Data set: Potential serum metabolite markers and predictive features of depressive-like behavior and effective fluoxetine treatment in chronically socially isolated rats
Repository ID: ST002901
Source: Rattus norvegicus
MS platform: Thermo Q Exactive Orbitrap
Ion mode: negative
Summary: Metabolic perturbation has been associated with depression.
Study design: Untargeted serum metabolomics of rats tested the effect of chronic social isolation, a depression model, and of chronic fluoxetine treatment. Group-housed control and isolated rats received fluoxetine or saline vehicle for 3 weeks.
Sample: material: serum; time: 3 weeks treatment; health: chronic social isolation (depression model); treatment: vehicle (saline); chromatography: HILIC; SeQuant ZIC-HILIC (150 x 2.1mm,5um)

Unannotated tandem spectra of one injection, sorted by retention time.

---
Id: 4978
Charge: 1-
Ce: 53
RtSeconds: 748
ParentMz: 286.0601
mz_values: [75.084, 79.958, 124.009, 272.037]
intensity_values: [108, 999, 576, 163]

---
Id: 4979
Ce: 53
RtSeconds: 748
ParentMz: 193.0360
mz_values: [53.699, 54.960, 55.755, 56.353, 75.299, 89.194, 89.218, 95.026]
intensity_values: [800, 914, 969, 905, 902, 896, 999, 892]

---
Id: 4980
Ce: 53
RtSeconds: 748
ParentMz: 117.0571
mz_values: [69.030, 71.050, 92.105, 98.910, 99.124, 99.927, 117.058]
intensity_values: [707, 728, 591, 645, 639, 999, 947]

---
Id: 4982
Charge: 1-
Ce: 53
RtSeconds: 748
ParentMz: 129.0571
mz_values: [62.903, 72.009, 85.066, 101.136, 113.037, 114.021]
intensity_values: [528, 479, 999, 499, 775, 923]

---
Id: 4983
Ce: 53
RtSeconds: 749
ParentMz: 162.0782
mz_values: [71.216, 94.328, 97.709, 98.386, 99.747, 105.449, 144.068, 162.078]
intensity_values: [267, 367, 308, 320, 335, 350, 415, 999]

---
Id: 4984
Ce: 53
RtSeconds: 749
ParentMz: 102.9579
mz_values: [57.034, 59.014, 73.030]
intensity_values: [516, 999, 457]

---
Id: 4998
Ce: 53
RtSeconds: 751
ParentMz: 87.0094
mz_values: [52.855, 60.067, 65.332, 84.241, 87.009]
intensity_values: [165, 199, 157, 183, 999]

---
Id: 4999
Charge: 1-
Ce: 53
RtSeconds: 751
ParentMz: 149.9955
mz_values: [52.154, 57.205, 111.841, 117.983, 149.996]
intensity_values: [646, 559, 742, 792, 999]

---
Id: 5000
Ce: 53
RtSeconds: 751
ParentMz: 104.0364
mz_values: [72.009, 74.025, 76.920, 80.097, 104.036]
intensity_values: [785, 999, 180, 195, 527]

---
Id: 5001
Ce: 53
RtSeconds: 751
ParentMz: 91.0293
mz_values: [59.091, 59.445, 68.030, 69.716, 88.333, 91.030]
intensity_values: [316, 293, 285, 290, 320, 999]

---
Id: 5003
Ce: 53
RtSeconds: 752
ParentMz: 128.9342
mz_values: [50.976, 55.283, 56.144, 77.017, 84.944, 103.672]
intensity_values: [471, 494, 517, 581, 999, 604]

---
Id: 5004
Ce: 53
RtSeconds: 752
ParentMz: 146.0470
mz_values: [55.554, 71.736, 83.781, 89.582, 91.977, 102.057, 104.297, 128.036]
intensity_values: [224, 233, 240, 258, 325, 999, 239, 245]

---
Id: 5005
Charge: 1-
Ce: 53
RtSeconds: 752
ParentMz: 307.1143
mz_values: [64.057, 146.047, 223.889, 236.871]
intensity_values: [656, 999, 678, 766]

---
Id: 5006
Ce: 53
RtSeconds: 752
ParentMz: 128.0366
mz_values: [54.862, 79.520, 83.819, 92.050, 119.027, 126.409, 128.037]
intensity_values: [339, 437, 391, 482, 417, 450, 999]

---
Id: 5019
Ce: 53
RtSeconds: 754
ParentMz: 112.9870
mz_values: [57.034, 68.996, 84.992, 85.030, 86.023]
intensity_values: [396, 999, 427, 774, 389]

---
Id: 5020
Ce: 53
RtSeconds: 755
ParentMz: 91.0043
mz_values: [52.152, 65.405]
intensity_values: [813, 999]

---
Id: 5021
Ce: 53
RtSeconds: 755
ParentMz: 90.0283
mz_values: [50.087, 50.825, 51.651, 54.213, 54.843, 57.428, 58.524, 61.245, 80.656, 90.028]
intensity_values: [40, 35, 39, 32, 35, 38, 41, 40, 41, 999]

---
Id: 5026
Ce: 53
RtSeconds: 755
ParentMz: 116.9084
mz_values: [50.052, 51.904, 71.050, 73.030, 91.975, 99.927]
intensity_values: [442, 397, 462, 579, 456, 999]

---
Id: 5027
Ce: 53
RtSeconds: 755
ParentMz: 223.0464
mz_values: [70.812, 86.201, 147.719, 169.832]
intensity_values: [952, 999, 956, 975]

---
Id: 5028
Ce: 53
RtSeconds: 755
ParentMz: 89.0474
mz_values: [71.014, 87.009]
intensity_values: [999, 662]

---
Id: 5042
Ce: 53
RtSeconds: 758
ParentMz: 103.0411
mz_values: [57.034, 59.014, 73.030, 103.041]
intensity_values: [546, 999, 853, 566]

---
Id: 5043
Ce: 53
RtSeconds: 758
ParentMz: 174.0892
mz_values: [61.988, 68.971, 123.041, 131.084]
intensity_values: [423, 22, 27, 999]

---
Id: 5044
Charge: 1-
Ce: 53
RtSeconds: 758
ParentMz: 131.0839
mz_values: [57.954, 85.030, 85.067, 114.022, 120.859, 131.084]
intensity_values: [49, 55, 79, 55, 59, 999]

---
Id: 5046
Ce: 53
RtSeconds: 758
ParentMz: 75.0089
mz_values: [50.850, 56.085, 56.635, 60.626, 75.009]
intensity_values: [50, 62, 60, 70, 999]

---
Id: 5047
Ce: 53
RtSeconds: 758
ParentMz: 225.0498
mz_values: [59.014, 71.014, 72.009, 82.030, 89.025, 128.036, 179.044, 181.061, 225.050]
intensity_values: [769, 693, 627, 246, 325, 289, 290, 626, 999]

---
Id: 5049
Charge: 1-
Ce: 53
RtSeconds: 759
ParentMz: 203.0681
mz_values: [62.677, 74.025, 100.216, 136.432, 139.073, 191.920, 195.458]
intensity_values: [535, 999, 655, 669, 694, 630, 717]

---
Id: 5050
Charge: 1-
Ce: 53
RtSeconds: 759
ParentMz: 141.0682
mz_values: [81.113, 92.117, 97.883, 115.074, 141.068]
intensity_values: [393, 495, 470, 461, 999]

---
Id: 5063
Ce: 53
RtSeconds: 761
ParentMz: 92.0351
mz_values: [51.792, 51.978, 55.535, 55.688, 62.044, 76.184, 92.035]
intensity_values: [95, 106, 96, 82, 94, 114, 999]

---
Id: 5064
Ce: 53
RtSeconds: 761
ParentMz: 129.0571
mz_values: [50.132, 50.534, 56.651, 103.347, 108.429, 118.807]
intensity_values: [810, 682, 732, 815, 783, 999]

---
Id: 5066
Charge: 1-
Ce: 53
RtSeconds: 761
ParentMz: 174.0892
mz_values: [58.164, 88.745, 129.427, 131.049, 131.084, 132.088]
intensity_values: [47, 44, 51, 48, 258, 999]
